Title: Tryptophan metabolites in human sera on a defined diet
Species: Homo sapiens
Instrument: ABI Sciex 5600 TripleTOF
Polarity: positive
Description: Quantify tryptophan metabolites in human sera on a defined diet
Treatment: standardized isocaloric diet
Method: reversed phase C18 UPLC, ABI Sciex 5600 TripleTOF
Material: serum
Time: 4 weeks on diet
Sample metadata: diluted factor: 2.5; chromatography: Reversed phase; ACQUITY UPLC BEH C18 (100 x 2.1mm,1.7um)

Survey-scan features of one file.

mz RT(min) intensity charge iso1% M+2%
188.073 17.79 6.4e1 - - -
125.102 17.79 6.3e1 - - -
496.399 17.79 5.3e1 - - -
158.976 17.79 5.2e1 - - -
274.123 17.79 5.2e1 - - -
341.343 17.79 4.7e1 - - -
74.065 17.79 4.5e1 - - -
415.321 17.83 1.6e2 - - -
445.414 17.83 1.1e2 - - -
371.863 17.83 9.9e1 - - -
379.362 17.83 8.8e1 - - -
52.021 17.86 2.6e2 - - -
425.330 17.86 8.7e1 - - -
352.335 17.86 7.5e1 - - -
338.207 17.86 7.1e1 - - -
372.308 17.86 7.1e1 - - -
212.221 17.86 6.9e1 - - -
301.173 17.86 6.1e1 - - -
56.015 17.86 5.3e1 - - -
69.998 17.86 5.2e1 - - -
137.145 17.86 5.2e1 - - -
487.412 17.90 3.0e2 - - -
427.296 17.90 2.6e2 - - -
475.389 17.90 1.8e2 - - -
383.337 17.90 8.8e1 - - -
421.379 17.98 1.8e2 - - -
447.389 17.98 1.8e2 - - -
235.192 17.98 1.7e2 - - -
467.419 17.98 1.5e2 - - -
326.417 17.98 1.1e2 - - -
256.256 17.98 9.8e1 - - -
361.206 17.98 9.4e1 - - -
219.232 17.98 4.8e1 - - -
379.200 18.02 2.8e2 - - -
221.176 18.02 2.3e2 - - -
371.210 18.02 2.1e2 - - -
391.375 18.02 1.7e2 - - -
411.816 18.02 1.2e2 - - -
254.237 18.02 8.9e1 - - -
407.389 18.02 8.1e1 - - -
411.310 18.02 6.1e1 - - -
283.206 18.02 5.9e1 - - -
215.147 18.02 5.5e1 - - -
123.127 18.02 5.2e1 - - -
100.083 18.02 2.9e1 - - -
457.402 18.06 2.2e2 - - -
385.378 18.06 1.8e2 - - -
496.476 18.06 1.2e2 - - -
458.406 18.06 1.2e2 - - -
396.374 18.06 1.1e2 - - -
408.795 18.06 8.3e1 - - -
359.348 18.06 7.8e1 - - -
361.315 18.06 7.8e1 - - -
315.212 18.06 7.2e1 - - -
425.832 18.06 6.8e1 - - -
372.365 18.06 6.4e1 - - -
452.441 18.06 3.7e1 - - -
67.033 18.09 5.4e2 - - -
55.044 18.09 3.7e2 - - -
344.829 18.09 3.2e2 2 23 -
353.841 18.09 2.1e2 2 55 -
54.036 18.09 1.6e2 - - -
369.346 18.09 1.2e2 - - -
322.298 18.09 1.1e2 - - -
408.301 18.09 9.1e1 - - -
229.166 18.09 6.6e1 - - -
92.043 18.09 5.9e1 - - -
351.345 18.13 4.8e1 - - -
136.124 18.17 1.7e2 - - -
400.810 18.17 1.7e2 - - -
384.372 18.17 1.5e2 - - -
167.085 18.17 1.3e2 - - -
391.822 18.17 1.2e2 - - -
256.290 18.17 1.2e2 - - -
413.370 18.17 1.1e2 - - -
378.368 18.17 1.1e2 - - -
383.833 18.17 7.3e1 - - -
308.283 18.17 7.0e1 - - -
221.138 18.17 6.2e1 - - -
268.134 18.17 4.6e1 - - -
169.103 18.17 4.5e1 - - -
74.064 18.17 3.7e1 - - -
353.339 18.25 5.1e2 - - -
264.296 18.25 4.9e2 1 21 -
308.327 18.25 4.2e2 - - -
380.295 18.25 1.6e2 2 62 -
315.289 18.25 1.4e2 2 37 -
349.223 18.25 1.4e2 - - -
123.109 18.25 1.2e2 - - -
381.294 18.25 1.1e2 - - -
352.833 18.25 1.1e2 - - -
373.312 18.25 7.7e1 - - -
391.879 18.25 7.7e1 - - -
303.249 18.25 7.6e1 - - -
239.114 18.25 7.0e1 - - -
165.106 18.25 7.0e1 - - -
322.801 18.25 6.7e1 - - -
213.132 18.25 6.0e1 - - -
385.353 18.29 7.5e1 - - -
342.239 18.32 1.7e2 - - -
313.309 18.32 7.1e1 - - -
171.116 18.32 6.9e1 - - -
324.362 18.36 2.7e2 - - -
352.330 18.36 2.4e2 - - -
465.395 18.36 1.5e2 1 38 -
385.382 18.36 1.1e2 - - -
313.180 18.36 9.3e1 - - -
405.416 18.36 5.6e1 - - -
378.796 18.36 5.5e1 - - -
443.384 18.36 5.4e1 - - -
280.191 18.36 3.8e1 - - -
195.120 18.40 1.7e2 - - -
325.365 18.40 1.0e2 - - -
401.312 18.40 1.0e2 - - -
447.437 18.40 8.6e1 - - -
372.144 18.40 6.8e1 - - -
366.413 18.40 6.0e1 - - -
193.102 18.40 3.3e1 - - -
52.008 18.40 3.1e1 - - -
339.326 18.44 3.5e2 - - -
429.421 18.44 3.3e2 - - -
197.174 18.44 2.6e2 - - -
125.143 18.44 2.2e2 - - -
199.189 18.44 1.9e2 - - -
299.291 18.44 1.3e2 - - -
169.139 18.44 1.2e2 - - -
143.120 18.44 9.5e1 - - -
302.177 18.44 6.1e1 - - -
337.204 18.48 3.6e2 - - -
265.277 18.48 3.4e2 - - -
193.178 18.48 3.1e2 - - -
179.160 18.48 2.9e2 - - -
211.190 18.48 2.8e2 - - -
53.016 18.48 2.8e2 - - -
185.171 18.48 2.5e2 - - -
207.195 18.48 2.2e2 - - -
319.229 18.48 1.8e2 - - -
111.126 18.48 1.7e2 - - -
97.108 18.48 1.6e2 - - -
139.160 18.48 1.5e2 - - -
165.143 18.48 1.5e2 - - -
157.138 18.48 1.5e2 - - -
189.182 18.48 1.3e2 - - -
221.248 18.48 1.3e2 - - -
153.177 18.48 1.3e2 - - -
153.141 18.48 1.1e2 - - -
151.126 18.48 1.0e2 - - -
147.129 18.48 1.0e2 - - -
95.092 18.48 9.8e1 - - -
163.163 18.48 9.6e1 - - -
149.146 18.48 8.9e1 - - -
250.203 18.48 7.9e1 - - -
135.128 18.48 7.8e1 - - -
355.148 18.48 7.5e1 - - -
155.121 18.48 6.9e1 - - -
83.091 18.48 6.0e1 - - -
81.076 18.48 5.6e1 - - -
51.013 18.48 5.6e1 - - -
123.091 18.48 3.8e1 - - -
447.391 18.52 1.5e2 - - -
441.345 18.52 9.2e1 - - -
407.392 18.52 7.5e1 - - -
406.796 18.52 6.4e1 - - -
301.176 18.55 7.7e1 - - -
178.176 18.55 6.3e1 - - -
399.390 18.55 5.7e1 - - -
445.420 18.55 5.1e1 - - -
310.342 18.55 4.0e1 - - -
96.968 18.55 3.6e1 - - -
383.340 18.59 1.5e2 - - -
415.319 18.59 1.2e2 - - -
108.089 18.63 3.4e2 - - -
443.364 18.63 8.7e1 - - -
372.358 18.63 6.2e1 - - -
356.839 18.63 5.6e1 - - -
193.142 18.63 5.4e1 - - -
102.136 18.63 3.6e1 - - -
336.362 18.67 1.5e2 - - -
491.431 18.67 1.5e2 - - -
467.425 18.67 1.4e2 - - -
435.427 18.67 1.3e2 - - -
468.434 18.67 1.2e2 - - -
372.147 18.67 7.0e1 - - -
383.335 18.67 6.8e1 - - -
406.385 18.67 6.8e1 - - -
341.344 18.67 6.2e1 - - -
355.108 18.67 4.6e1 - - -
372.403 18.67 3.1e1 - - -
308.328 18.71 4.0e2 1 28 -
126.972 18.71 7.5e1 - - -
273.197 18.71 6.6e1 - - -
181.101 18.71 6.4e1 - - -
279.125 18.71 6.0e1 - - -
297.272 18.71 4.5e1 - - -
88.118 18.71 4.1e1 - - -
144.995 18.71 4.1e1 - - -
430.427 18.75 1.8e2 - - -
436.389 18.75 1.1e2 - - -
403.364 18.75 9.2e1 - - -
275.192 18.75 8.8e1 - - -
